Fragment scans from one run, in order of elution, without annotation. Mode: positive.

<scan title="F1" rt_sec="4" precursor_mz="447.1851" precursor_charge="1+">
<m_z>83.050 103.040 111.046 129.056 155.070 169.052 173.083 215.095 217.110 275.115</m_z>
<abundance>0.13 0.11 0.27 0.10 1.00 0.12 0.39 0.24 0.22 0.08</abundance>
</scan>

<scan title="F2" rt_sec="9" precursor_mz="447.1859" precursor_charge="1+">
<m_z>99.045 111.046 129.056 155.070 169.051 173.083 215.095 217.110 233.103 403.166</m_z>
<abundance>0.09 0.27 0.11 1.00 0.18 0.33 0.25 0.31 0.09 0.08</abundance>
</scan>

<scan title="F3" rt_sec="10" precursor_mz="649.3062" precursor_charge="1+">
<m_z>83.050 94.039 111.045 155.070 168.047 173.083 217.107 347.899 419.920 554.391</m_z>
<abundance>0.04 0.04 0.14 1.00 0.04 0.18 0.27 0.04 0.04 0.04</abundance>
</scan>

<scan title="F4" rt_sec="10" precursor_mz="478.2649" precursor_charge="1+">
<m_z>111.045 155.070 156.076 173.083 217.110 389.186 421.732 433.206 434.211 478.263</m_z>
<abundance>0.06 0.90 0.14 0.20 0.18 0.13 0.03 1.00 0.29 0.67</abundance>
</scan>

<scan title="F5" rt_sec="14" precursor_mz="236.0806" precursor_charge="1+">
<m_z>155.070 163.028 169.933 183.912 201.923 203.938 213.923 219.933 231.933 236.080</m_z>
<abundance>0.21 0.10 0.19 0.18 0.23 0.21 1.00 0.10 0.18 0.20</abundance>
</scan>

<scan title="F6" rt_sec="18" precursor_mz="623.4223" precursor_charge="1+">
<m_z>114.092 115.095 158.117 159.121 289.212 290.215 291.217</m_z>
<abundance>0.20 0.01 0.66 0.06 1.00 0.18 0.01</abundance>
</scan>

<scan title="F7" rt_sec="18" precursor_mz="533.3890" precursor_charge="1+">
<m_z>114.092 115.095 158.118 159.121 245.185 289.212 290.221</m_z>
<abundance>1.00 0.06 0.56 0.05 0.13 0.33 0.05</abundance>
</scan>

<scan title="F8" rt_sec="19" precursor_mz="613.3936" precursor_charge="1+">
<m_z>114.092 115.095 158.117 159.121 289.212 290.215 291.217</m_z>
<abundance>0.26 0.02 0.82 0.06 1.00 0.14 0.01</abundance>
</scan>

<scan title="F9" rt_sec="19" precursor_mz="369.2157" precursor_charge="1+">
<m_z>114.092 158.117 176.128 194.094 202.144 238.120 239.124 240.117 289.212 369.215</m_z>
<abundance>0.16 0.33 0.81 0.11 0.25 1.00 0.13 0.26 0.31 0.20</abundance>
</scan>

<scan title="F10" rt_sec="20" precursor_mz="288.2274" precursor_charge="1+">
<m_z>114.092 158.117 159.121</m_z>
<abundance>0.48 1.00 0.03</abundance>
</scan>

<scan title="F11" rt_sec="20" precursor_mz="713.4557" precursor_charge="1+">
<m_z>114.092 158.117 159.121 176.128 177.132 202.144 203.147 289.212 290.215 333.238</m_z>
<abundance>0.06 0.19 0.02 1.00 0.09 0.24 0.03 0.27 0.04 0.05</abundance>
</scan>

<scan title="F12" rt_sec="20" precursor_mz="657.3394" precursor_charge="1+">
<m_z>114.092 115.095 158.117 159.121 176.128 289.212 290.215</m_z>
<abundance>0.27 0.01 0.86 0.05 0.03 1.00 0.11</abundance>
</scan>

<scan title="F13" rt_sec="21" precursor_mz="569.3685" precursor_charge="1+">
<m_z>114.092 115.095 158.118 159.121 245.186 246.189 289.212 290.215 291.217</m_z>
<abundance>0.87 0.05 0.74 0.06 0.23 0.03 1.00 0.14 0.01</abundance>
</scan>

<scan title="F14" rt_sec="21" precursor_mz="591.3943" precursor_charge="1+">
<m_z>114.092 115.095 158.118 159.121 174.112 202.144 289.212 290.215 291.218 305.207</m_z>
<abundance>0.24 0.01 0.78 0.07 0.04 0.05 1.00 0.16 0.01 0.04</abundance>
</scan>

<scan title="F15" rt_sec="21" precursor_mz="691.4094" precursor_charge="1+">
<m_z>114.092 158.117 159.121 176.128 202.144 238.120 289.212 290.215 305.206 369.215</m_z>
<abundance>0.26 0.69 0.05 0.10 0.08 0.09 1.00 0.17 0.04 0.09</abundance>
</scan>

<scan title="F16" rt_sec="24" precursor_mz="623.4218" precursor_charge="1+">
<m_z>114.092 158.117 159.121 289.212 290.215 291.218</m_z>
<abundance>0.18 0.56 0.06 1.00 0.17 0.01</abundance>
</scan>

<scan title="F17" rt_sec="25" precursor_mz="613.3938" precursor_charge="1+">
<m_z>114.092 115.095 158.118 159.121 289.212 290.215</m_z>
<abundance>0.25 0.01 0.81 0.06 1.00 0.14</abundance>
</scan>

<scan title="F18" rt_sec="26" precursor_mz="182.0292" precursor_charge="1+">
<m_z>113.964 116.966 130.982 131.974 141.959 144.997 156.997 159.013 159.969 160.013</m_z>
<abundance>0.61 0.16 0.21 0.32 0.09 0.16 0.09 1.00 0.15 0.11</abundance>
</scan>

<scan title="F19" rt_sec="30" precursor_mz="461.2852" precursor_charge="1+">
<m_z>114.092 115.096 155.070 158.118 159.123 173.083 217.107 218.114 289.212 461.285</m_z>
<abundance>0.46 0.03 0.19 1.00 0.10 0.02 0.30 0.04 0.09 0.28</abundance>
</scan>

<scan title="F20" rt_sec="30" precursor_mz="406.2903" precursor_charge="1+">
<m_z>114.092 115.096 155.072 158.117 159.121 173.082 289.181 289.212 290.216 389.183</m_z>
<abundance>0.27 0.03 0.04 0.73 0.09 0.02 0.05 1.00 0.18 0.05</abundance>
</scan>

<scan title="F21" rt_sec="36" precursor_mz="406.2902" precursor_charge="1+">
<m_z>114.092 155.070 158.118 159.121 173.082 217.109 289.212 290.215 291.220 389.180</m_z>
<abundance>0.31 0.08 0.83 0.09 0.03 0.02 1.00 0.18 0.02 0.09</abundance>
</scan>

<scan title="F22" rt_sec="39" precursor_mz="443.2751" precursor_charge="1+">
<m_z>114.092 115.096 155.072 155.109 158.118 159.122 199.096 245.189 289.212 443.275</m_z>
<abundance>0.41 0.04 0.04 0.06 1.00 0.09 0.23 0.02 0.18 0.34</abundance>
</scan>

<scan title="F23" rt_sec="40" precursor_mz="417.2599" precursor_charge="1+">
<m_z>114.092 155.072 158.118 173.081 192.077 193.082 193.100 209.103 210.127 417.259</m_z>
<abundance>0.67 0.12 0.77 0.41 1.00 0.10 0.10 0.47 0.14 0.31</abundance>
</scan>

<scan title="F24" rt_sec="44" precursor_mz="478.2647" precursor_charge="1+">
<m_z>114.093 123.092 155.072 158.120 253.036 271.156 433.214</m_z>
<abundance>0.10 1.00 0.10 0.26 0.06 0.53 0.10</abundance>
</scan>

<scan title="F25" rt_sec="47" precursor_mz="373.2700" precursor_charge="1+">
<m_z>114.092 115.096 129.091 130.096 158.118 159.123 166.100 192.078 329.144 373.270</m_z>
<abundance>0.73 0.04 0.94 0.06 1.00 0.12 0.03 0.05 0.16 0.36</abundance>
</scan>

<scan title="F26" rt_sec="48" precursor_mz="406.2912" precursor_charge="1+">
<m_z>114.092 155.071 158.118 159.122 263.026 281.037 289.212 290.215 335.049 389.186</m_z>
<abundance>0.30 0.07 0.82 0.07 0.04 0.03 1.00 0.19 0.04 0.05</abundance>
</scan>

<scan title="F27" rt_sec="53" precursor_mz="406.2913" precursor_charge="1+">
<m_z>114.092 155.070 158.118 159.121 173.083 217.109 289.212 290.215 389.187 390.188</m_z>
<abundance>0.27 0.06 0.77 0.07 0.01 0.01 1.00 0.17 0.05 0.03</abundance>
</scan>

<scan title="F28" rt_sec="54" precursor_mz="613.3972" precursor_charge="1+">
<m_z>109.996 114.092 158.117 159.123 183.917 289.212 290.216 408.253 440.487</m_z>
<abundance>0.02 0.20 0.81 0.04 0.02 1.00 0.17 0.02 0.02</abundance>
</scan>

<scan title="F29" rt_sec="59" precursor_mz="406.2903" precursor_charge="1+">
<m_z>114.092 115.096 155.070 158.118 159.121 173.082 217.109 289.212 290.215 389.180</m_z>
<abundance>0.24 0.01 0.10 0.72 0.08 0.03 0.02 1.00 0.20 0.07</abundance>
</scan>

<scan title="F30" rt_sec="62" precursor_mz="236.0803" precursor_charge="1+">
<m_z>88.076 149.071 155.070 169.933 183.912 193.097 201.926 203.938 213.923 236.081</m_z>
<abundance>1.00 0.41 0.09 0.08 0.08 0.07 0.09 0.08 0.37 0.13</abundance>
</scan>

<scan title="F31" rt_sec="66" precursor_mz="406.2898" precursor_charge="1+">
<m_z>114.092 155.071 158.118 159.121 173.083 217.110 289.212 290.215 389.180 390.192</m_z>
<abundance>0.25 0.11 0.84 0.10 0.05 0.02 1.00 0.22 0.11 0.03</abundance>
</scan>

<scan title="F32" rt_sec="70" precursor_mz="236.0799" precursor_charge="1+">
<m_z>155.070 163.028 169.933 183.912 193.097 201.923 203.939 213.922 231.933 236.080</m_z>
<abundance>0.32 0.16 0.20 0.22 0.35 0.25 0.20 1.00 0.22 0.39</abundance>
</scan>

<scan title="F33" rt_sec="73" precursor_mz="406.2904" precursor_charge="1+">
<m_z>114.092 155.073 158.118 159.123 173.083 217.110 289.212 290.214 389.182 390.190</m_z>
<abundance>0.34 0.13 0.97 0.08 0.07 0.03 1.00 0.24 0.13 0.07</abundance>
</scan>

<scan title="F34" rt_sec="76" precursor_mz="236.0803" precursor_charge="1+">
<m_z>155.070 163.028 169.935 183.912 193.097 201.923 203.938 213.923 231.933 236.081</m_z>
<abundance>0.30 0.17 0.22 0.17 0.14 0.26 0.19 1.00 0.12 0.33</abundance>
</scan>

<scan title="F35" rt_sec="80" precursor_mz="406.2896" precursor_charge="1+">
<m_z>111.045 114.092 155.071 158.118 159.123 170.020 173.083 289.212 290.216 389.188</m_z>
<abundance>0.04 0.37 0.20 0.76 0.10 0.03 0.10 1.00 0.18 0.14</abundance>
</scan>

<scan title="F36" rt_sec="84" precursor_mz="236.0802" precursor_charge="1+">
<m_z>155.070 163.030 169.933 183.915 193.009 201.922 203.939 213.922 231.933 236.081</m_z>
<abundance>0.28 0.14 0.18 0.19 0.22 0.22 0.19 1.00 0.17 0.27</abundance>
</scan>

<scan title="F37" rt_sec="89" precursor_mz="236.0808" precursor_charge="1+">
<m_z>114.092 155.070 169.933 183.912 193.006 201.922 203.938 213.923 231.933 236.080</m_z>
<abundance>0.25 0.37 0.17 0.21 0.43 0.29 0.24 1.00 0.19 0.38</abundance>
</scan>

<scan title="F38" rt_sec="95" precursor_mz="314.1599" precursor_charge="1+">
<m_z>102.092 106.065 114.092 123.092 123.118 124.095 149.071 166.097 271.155 314.161</m_z>
<abundance>0.26 0.05 0.06 1.00 0.05 0.09 0.27 0.08 0.05 0.05</abundance>
</scan>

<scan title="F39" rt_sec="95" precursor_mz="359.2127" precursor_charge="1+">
<m_z>114.092 123.092 149.071 158.120 166.100 219.116 229.195 237.127 314.161 359.210</m_z>
<abundance>0.22 1.00 0.15 0.09 0.11 0.16 0.09 0.11 0.29 0.42</abundance>
</scan>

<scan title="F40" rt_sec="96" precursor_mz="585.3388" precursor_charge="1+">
<m_z>114.092 115.095 123.093 158.117 193.100 219.076 245.189 341.167 342.170 585.341</m_z>
<abundance>0.39 0.04 0.18 1.00 0.20 0.36 0.05 0.58 0.14 0.36</abundance>
</scan>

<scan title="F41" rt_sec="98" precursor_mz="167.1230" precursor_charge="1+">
<m_z>84.960 114.092 116.966 126.091 127.075 139.982 145.110 149.071 158.117 167.123</m_z>
<abundance>0.24 0.07 0.17 1.00 0.09 0.11 0.08 0.16 0.08 0.31</abundance>
</scan>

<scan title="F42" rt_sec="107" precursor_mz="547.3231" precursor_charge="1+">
<m_z>87.045 114.092 115.096 155.070 158.118 159.121 303.112 303.144 305.150 547.322</m_z>
<abundance>0.14 0.45 0.02 0.36 1.00 0.10 0.02 0.20 0.03 0.31</abundance>
</scan>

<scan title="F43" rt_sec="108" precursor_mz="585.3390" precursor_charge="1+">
<m_z>114.092 123.092 149.071 158.118 193.097 219.076 305.147 341.161 342.164 585.338</m_z>
<abundance>0.31 0.09 0.07 0.91 0.19 0.27 1.00 0.36 0.08 0.25</abundance>
</scan>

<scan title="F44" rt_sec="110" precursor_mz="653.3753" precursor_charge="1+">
<m_z>114.092 155.070 158.118 159.121 173.081 175.087 193.097 303.138 409.200 653.375</m_z>
<abundance>0.41 0.10 1.00 0.11 0.05 0.31 0.06 0.03 0.05 0.32</abundance>
</scan>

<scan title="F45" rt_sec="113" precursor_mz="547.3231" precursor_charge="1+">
<m_z>87.045 114.092 115.095 155.070 156.073 158.117 159.121 259.118 303.143 547.322</m_z>
<abundance>0.11 0.40 0.03 0.32 0.03 1.00 0.08 0.02 0.18 0.27</abundance>
</scan>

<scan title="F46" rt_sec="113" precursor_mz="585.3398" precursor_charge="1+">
<m_z>114.092 123.092 149.071 158.118 159.121 193.097 219.076 341.161 342.164 585.339</m_z>
<abundance>0.38 0.09 0.08 1.00 0.09 0.22 0.29 0.39 0.10 0.26</abundance>
</scan>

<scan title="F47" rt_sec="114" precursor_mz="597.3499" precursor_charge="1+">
<m_z>114.092 158.117 159.121 219.076 220.080 237.087 245.186 277.118 353.171 597.349</m_z>
<abundance>0.40 1.00 0.10 0.31 0.05 0.24 0.10 0.08 0.13 0.39</abundance>
</scan>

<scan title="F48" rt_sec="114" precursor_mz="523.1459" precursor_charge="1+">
<m_z>179.000 271.026 273.064 288.029 289.036 290.039 291.043 291.080 306.040 307.045</m_z>
<abundance>0.24 0.14 0.12 0.20 1.00 0.17 0.07 0.05 0.04 0.04</abundance>
</scan>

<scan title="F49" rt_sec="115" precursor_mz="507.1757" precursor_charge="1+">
<m_z>114.092 119.002 163.028 181.038 273.064 274.072 274.095 291.075 292.078 507.171</m_z>
<abundance>0.04 0.03 0.22 0.05 1.00 0.13 0.04 0.40 0.05 0.03</abundance>
</scan>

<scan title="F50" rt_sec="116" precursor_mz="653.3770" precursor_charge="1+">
<m_z>114.092 155.070 158.118 159.121 173.083 175.086 193.100 222.160 409.197 653.374</m_z>
<abundance>0.38 0.08 1.00 0.09 0.04 0.27 0.05 0.08 0.06 0.30</abundance>
</scan>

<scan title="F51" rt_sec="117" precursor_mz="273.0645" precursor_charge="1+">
<m_z>87.045 114.092 119.002 126.091 158.118 163.028 170.154 181.038 214.058 273.064</m_z>
<abundance>0.17 0.36 0.20 0.13 0.27 1.00 0.15 0.29 0.15 0.96</abundance>
</scan>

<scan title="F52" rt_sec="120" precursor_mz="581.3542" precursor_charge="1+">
<m_z>114.092 158.117 159.121 193.061 193.097 237.087 238.090 245.186 319.165 581.354</m_z>
<abundance>0.35 1.00 0.09 0.09 0.07 0.65 0.09 0.10 0.07 0.42</abundance>
</scan>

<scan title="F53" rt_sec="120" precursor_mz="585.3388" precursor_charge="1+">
<m_z>114.092 123.093 149.071 158.118 159.121 193.097 219.076 321.136 341.160 585.338</m_z>
<abundance>0.41 0.10 0.12 1.00 0.08 0.22 0.31 0.09 0.44 0.26</abundance>
</scan>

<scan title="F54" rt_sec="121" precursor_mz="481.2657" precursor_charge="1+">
<m_z>114.092 115.096 158.118 159.121 193.097 237.065 237.087 238.090 245.190 481.266</m_z>
<abundance>0.46 0.03 1.00 0.09 0.26 0.05 0.88 0.13 0.09 0.34</abundance>
</scan>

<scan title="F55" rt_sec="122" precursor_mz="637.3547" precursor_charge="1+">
<m_z>114.092 115.095 155.070 158.118 159.121 637.354</m_z>
<abundance>0.38 0.02 0.05 1.00 0.09 0.21</abundance>
</scan>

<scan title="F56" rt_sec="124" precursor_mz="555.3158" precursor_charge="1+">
<m_z>145.073 189.063 289.152 290.125 290.155 291.136</m_z>
<abundance>0.13 0.05 1.00 0.01 0.18 0.02</abundance>
</scan>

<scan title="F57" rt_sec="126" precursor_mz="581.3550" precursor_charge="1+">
<m_z>114.092 158.117 159.121 193.061 219.076 237.087 238.090 245.186 319.166 581.354</m_z>
<abundance>0.40 1.00 0.09 0.09 0.07 0.70 0.09 0.10 0.06 0.41</abundance>
</scan>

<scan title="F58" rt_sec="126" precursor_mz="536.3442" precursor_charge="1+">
<m_z>114.092 115.095 158.117 159.121 219.076 220.080 245.185 292.165 293.168 536.344</m_z>
<abundance>0.32 0.03 1.00 0.09 0.90 0.11 0.07 0.41 0.08 0.36</abundance>
</scan>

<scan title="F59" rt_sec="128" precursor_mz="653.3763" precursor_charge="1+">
<m_z>114.092 155.070 158.117 159.121 173.081 175.086 176.090 193.097 409.196 653.375</m_z>
<abundance>0.41 0.08 1.00 0.09 0.05 0.29 0.04 0.06 0.05 0.30</abundance>
</scan>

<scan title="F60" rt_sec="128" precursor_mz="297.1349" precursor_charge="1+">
<m_z>89.060 114.092 123.092 149.071 150.075 155.070 173.081 192.077 219.076 255.134</m_z>
<abundance>0.08 0.10 0.14 1.00 0.09 0.08 0.11 0.25 0.09 0.08</abundance>
</scan>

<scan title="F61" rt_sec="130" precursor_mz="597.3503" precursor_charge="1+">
<m_z>114.092 158.118 159.121 219.076 237.087 245.186 277.118 353.170 354.174 597.349</m_z>
<abundance>0.36 1.00 0.10 0.27 0.16 0.08 0.08 0.23 0.05 0.34</abundance>
</scan>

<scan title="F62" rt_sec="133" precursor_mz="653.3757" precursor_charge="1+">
<m_z>114.092 155.070 158.118 159.121 173.081 175.087 176.090 193.097 409.197 653.376</m_z>
<abundance>0.38 0.07 1.00 0.10 0.05 0.30 0.04 0.05 0.08 0.30</abundance>
</scan>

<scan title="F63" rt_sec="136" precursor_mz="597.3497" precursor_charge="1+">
<m_z>102.092 114.092 158.118 159.121 219.077 237.087 245.186 277.118 353.171 597.350</m_z>
<abundance>0.07 0.38 1.00 0.09 0.27 0.20 0.07 0.07 0.21 0.31</abundance>
</scan>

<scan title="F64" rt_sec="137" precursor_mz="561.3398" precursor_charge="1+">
<m_z>101.060 114.092 115.095 155.070 156.073 158.118 159.121 317.159 318.163 561.339</m_z>
<abundance>0.12 0.41 0.03 0.31 0.03 1.00 0.09 0.16 0.04 0.29</abundance>
</scan>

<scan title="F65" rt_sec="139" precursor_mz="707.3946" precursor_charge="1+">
<m_z>111.046 114.092 129.056 155.070 158.118 159.121 173.081 217.110 229.107 707.396</m_z>
<abundance>0.05 0.40 0.03 0.18 1.00 0.08 0.12 0.04 0.06 0.38</abundance>
</scan>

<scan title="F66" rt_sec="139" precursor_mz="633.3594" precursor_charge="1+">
<m_z>111.044 114.092 155.070 158.118 159.121 173.081 217.107 389.181 390.183 633.359</m_z>
<abundance>0.04 0.39 0.29 1.00 0.09 0.10 0.04 0.12 0.03 0.32</abundance>
</scan>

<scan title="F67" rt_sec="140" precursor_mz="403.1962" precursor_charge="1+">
<m_z>89.060 107.070 123.092 124.095 149.071 167.081 193.097 255.134 297.134 403.196</m_z>
<abundance>0.09 0.07 1.00 0.08 0.78 0.10 0.13 0.12 0.09 0.08</abundance>
</scan>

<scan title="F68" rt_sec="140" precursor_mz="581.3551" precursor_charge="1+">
<m_z>114.092 158.118 159.121 193.061 237.087 245.186 301.059 319.165 337.176 581.354</m_z>
<abundance>0.34 1.00 0.09 0.15 0.56 0.08 0.11 0.08 0.09 0.36</abundance>
</scan>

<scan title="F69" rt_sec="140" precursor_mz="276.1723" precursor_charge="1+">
<m_z>102.092 114.093 163.055 171.125 175.087 187.057 193.097 233.096 259.076 276.171</m_z>
<abundance>0.68 0.11 0.07 0.18 0.12 0.07 0.23 0.10 0.29 1.00</abundance>
</scan>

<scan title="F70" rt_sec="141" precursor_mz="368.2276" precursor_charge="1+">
<m_z>111.044 114.092 151.087 152.090 155.070 158.117 173.081 217.107 218.110 239.089</m_z>
<abundance>0.13 0.22 0.51 0.13 0.20 0.16 0.25 1.00 0.14 0.42</abundance>
</scan>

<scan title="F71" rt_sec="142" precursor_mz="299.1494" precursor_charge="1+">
<m_z>106.065 108.068 114.092 123.092 124.095 149.071 151.087 163.028 203.023 229.038</m_z>
<abundance>0.07 0.06 0.04 1.00 0.08 0.04 0.29 0.04 0.04 0.04</abundance>
</scan>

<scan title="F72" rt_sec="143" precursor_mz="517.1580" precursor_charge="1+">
<m_z>163.028 203.023 229.039 247.049 273.064 301.059 302.063 303.064 319.070 320.073</m_z>
<abundance>0.02 0.02 0.03 0.02 0.03 1.00 0.15 0.02 0.35 0.05</abundance>
</scan>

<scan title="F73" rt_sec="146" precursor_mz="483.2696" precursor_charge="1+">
<m_z>83.086 84.089 121.076 123.092 149.071 167.081 168.085 193.097 249.159 250.163</m_z>
<abundance>0.20 0.01 0.03 0.02 0.13 1.00 0.10 0.03 0.12 0.02</abundance>
</scan>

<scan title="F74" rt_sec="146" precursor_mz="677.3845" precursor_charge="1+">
<m_z>111.044 114.092 155.070 156.073 158.117 159.121 173.081 217.107 433.207 677.385</m_z>
<abundance>0.04 0.40 0.33 0.03 1.00 0.09 0.07 0.05 0.09 0.28</abundance>
</scan>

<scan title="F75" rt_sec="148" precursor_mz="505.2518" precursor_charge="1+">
<m_z>114.092 123.092 145.074 158.118 239.089 240.092 289.152 290.155 291.036 309.041</m_z>
<abundance>0.03 0.02 0.04 0.07 1.00 0.12 0.25 0.04 0.02 0.05</abundance>
</scan>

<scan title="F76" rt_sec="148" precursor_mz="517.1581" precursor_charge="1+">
<m_z>114.092 158.118 163.027 229.038 273.064 301.059 302.063 303.063 319.070 320.073</m_z>
<abundance>0.03 0.02 0.02 0.02 0.03 1.00 0.14 0.02 0.35 0.05</abundance>
</scan>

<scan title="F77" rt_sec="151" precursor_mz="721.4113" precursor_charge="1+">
<m_z>111.044 114.092 155.070 156.074 158.117 159.121 173.081 217.107 477.233 721.411</m_z>
<abundance>0.04 0.38 0.28 0.02 1.00 0.09 0.08 0.05 0.04 0.29</abundance>
</scan>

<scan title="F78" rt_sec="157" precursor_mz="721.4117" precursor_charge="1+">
<m_z>111.044 114.092 115.095 155.070 158.118 159.121 173.081 217.107 477.232 721.411</m_z>
<abundance>0.04 0.40 0.03 0.29 1.00 0.09 0.08 0.05 0.04 0.30</abundance>
</scan>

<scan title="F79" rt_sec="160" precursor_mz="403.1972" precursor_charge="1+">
<m_z>89.060 107.071 114.092 123.092 124.095 149.071 150.075 193.097 255.134 297.134</m_z>
<abundance>0.08 0.08 0.07 0.98 0.08 1.00 0.10 0.15 0.15 0.06</abundance>
</scan>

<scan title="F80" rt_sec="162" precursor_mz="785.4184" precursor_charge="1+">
<m_z>114.092 155.070 158.118 159.121 173.081 217.107 219.076 261.133 325.139 785.417</m_z>
<abundance>0.40 0.13 1.00 0.08 0.06 0.04 0.17 0.04 0.06 0.25</abundance>
</scan>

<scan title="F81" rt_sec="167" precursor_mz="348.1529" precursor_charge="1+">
<m_z>114.092 173.081 175.045 188.079 214.059 217.107 232.069 233.072 331.126 348.153</m_z>
<abundance>0.04 0.02 0.04 0.22 0.04 0.06 0.47 0.06 0.03 1.00</abundance>
</scan>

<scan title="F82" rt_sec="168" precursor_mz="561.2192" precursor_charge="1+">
<m_z>89.060 107.071 175.050 193.097 219.076 220.080 237.087 238.090 281.113 282.116</m_z>
<abundance>0.25 0.50 0.07 0.22 1.00 0.14 0.57 0.08 0.44 0.07</abundance>
</scan>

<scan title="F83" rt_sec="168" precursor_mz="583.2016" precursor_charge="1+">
<m_z>193.097 303.095 304.098 305.100</m_z>
<abundance>0.02 1.00 0.17 0.01</abundance>
</scan>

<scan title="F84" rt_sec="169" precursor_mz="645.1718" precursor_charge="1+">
<m_z>119.002 145.017 158.117 163.028 181.038 191.023 209.033 365.065 366.068 383.076</m_z>
<abundance>0.07 0.07 0.09 0.68 0.19 1.00 0.17 0.96 0.18 0.18</abundance>
</scan>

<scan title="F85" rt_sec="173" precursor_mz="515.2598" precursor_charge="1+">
<m_z>111.046 155.070 173.081 175.087 193.097 217.107 237.123 261.133 409.197 515.260</m_z>
<abundance>0.26 0.59 0.59 0.76 1.00 0.70 0.36 0.24 0.27 0.48</abundance>
</scan>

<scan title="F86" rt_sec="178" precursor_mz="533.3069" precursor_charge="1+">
<m_z>89.060 103.076 133.086 147.102 149.071 177.112 193.097 194.101 385.243 533.306</m_z>
<abundance>0.64 1.00 0.47 0.37 0.12 0.14 0.99 0.13 0.17 0.26</abundance>
</scan>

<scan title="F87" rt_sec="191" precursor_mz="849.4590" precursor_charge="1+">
<m_z>111.044 114.092 155.070 158.118 159.121 173.081 217.107 437.214 605.281 849.458</m_z>
<abundance>0.05 0.41 0.27 1.00 0.09 0.13 0.07 0.03 0.03 0.18</abundance>
</scan>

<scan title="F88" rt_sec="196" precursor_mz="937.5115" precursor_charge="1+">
<m_z>111.044 114.092 115.095 155.070 156.074 158.117 159.121 173.081 217.107 937.511</m_z>
<abundance>0.05 0.41 0.03 0.32 0.03 1.00 0.09 0.08 0.05 0.13</abundance>
</scan>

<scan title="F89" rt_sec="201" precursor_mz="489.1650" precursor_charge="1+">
<m_z>163.028 181.038 251.080 252.083 255.054 273.064 291.075 361.117 362.120 489.165</m_z>
<abundance>0.27 0.07 1.00 0.10 0.07 0.38 0.09 0.34 0.07 0.78</abundance>
</scan>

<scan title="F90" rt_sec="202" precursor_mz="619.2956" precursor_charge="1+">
<m_z>123.092 149.071 155.070 173.081 193.097 215.118 217.107 255.134 259.107 297.134</m_z>
<abundance>1.00 1.00 0.39 0.20 0.28 0.19 0.39 0.22 0.32 0.19</abundance>
</scan>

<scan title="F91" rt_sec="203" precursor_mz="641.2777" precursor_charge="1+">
<m_z>114.093 293.142 337.128 345.152 431.147 493.215 494.227 519.194 520.197 641.279</m_z>
<abundance>0.01 0.01 0.02 0.04 0.01 0.05 0.01 0.21 0.06 1.00</abundance>
</scan>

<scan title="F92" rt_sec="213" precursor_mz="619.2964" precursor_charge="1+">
<m_z>123.092 149.071 155.070 173.081 193.097 217.107 233.128 251.102 255.134 259.108</m_z>
<abundance>1.00 0.90 0.35 0.22 0.26 0.51 0.23 0.24 0.25 0.31</abundance>
</scan>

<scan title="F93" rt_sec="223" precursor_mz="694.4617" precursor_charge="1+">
<m_z>87.045 89.060 103.076 104.079 117.091 133.086 147.102 148.105 177.112 219.076</m_z>
<abundance>0.03 0.13 1.00 0.06 0.03 0.08 0.44 0.04 0.02 0.15</abundance>
</scan>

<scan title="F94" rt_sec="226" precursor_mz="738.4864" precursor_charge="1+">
<m_z>87.045 89.060 103.076 104.079 117.091 133.086 147.102 148.105 191.128 219.076</m_z>
<abundance>0.04 0.10 1.00 0.06 0.04 0.06 0.44 0.04 0.02 0.09</abundance>
</scan>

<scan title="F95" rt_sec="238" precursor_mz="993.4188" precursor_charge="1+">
<m_z>89.060 107.071 111.044 155.070 173.081 217.107 219.076 261.133 281.113 497.213</m_z>
<abundance>0.12 0.24 0.17 0.52 0.33 0.72 1.00 0.18 0.37 0.24</abundance>
</scan>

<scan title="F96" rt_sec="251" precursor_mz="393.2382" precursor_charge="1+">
<m_z>83.086 84.089 175.050 193.061 194.064 211.071 212.075 229.082 293.149 294.153</m_z>
<abundance>0.80 0.06 0.12 1.00 0.12 0.42 0.05 0.04 0.17 0.04</abundance>
</scan>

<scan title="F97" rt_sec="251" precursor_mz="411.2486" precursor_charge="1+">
<m_z>83.086 84.089 175.050 193.061 194.064 211.071 212.074 293.149 294.152 375.227</m_z>
<abundance>0.65 0.05 0.09 1.00 0.11 0.51 0.06 0.28 0.06 0.05</abundance>
</scan>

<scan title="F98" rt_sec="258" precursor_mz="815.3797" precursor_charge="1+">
<m_z>111.044 149.071 155.070 173.081 193.097 213.102 217.107 259.108 365.170 433.207</m_z>
<abundance>0.20 0.22 1.00 0.52 0.29 0.16 0.55 0.36 0.23 0.23</abundance>
</scan>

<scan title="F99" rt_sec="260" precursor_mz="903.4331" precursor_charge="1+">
<m_z>111.044 149.071 155.070 173.081 193.097 213.102 217.107 259.108 365.170 433.207</m_z>
<abundance>0.18 0.20 1.00 0.28 0.24 0.13 0.38 0.28 0.16 0.21</abundance>
</scan>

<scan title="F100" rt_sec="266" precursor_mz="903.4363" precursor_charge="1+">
<m_z>111.044 149.071 155.070 173.081 193.097 217.107 259.108 365.170 433.206 471.154</m_z>
<abundance>0.18 0.23 1.00 0.32 0.24 0.38 0.28 0.15 0.25 0.27</abundance>
</scan>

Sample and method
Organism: Homo sapiens
Acquired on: Q Exactive
Study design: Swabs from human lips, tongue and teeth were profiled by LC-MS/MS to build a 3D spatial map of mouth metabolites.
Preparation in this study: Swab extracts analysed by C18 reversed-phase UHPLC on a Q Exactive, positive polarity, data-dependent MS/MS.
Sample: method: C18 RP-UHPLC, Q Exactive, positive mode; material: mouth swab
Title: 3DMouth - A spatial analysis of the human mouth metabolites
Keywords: Human, Swab, Mouth, Teeth
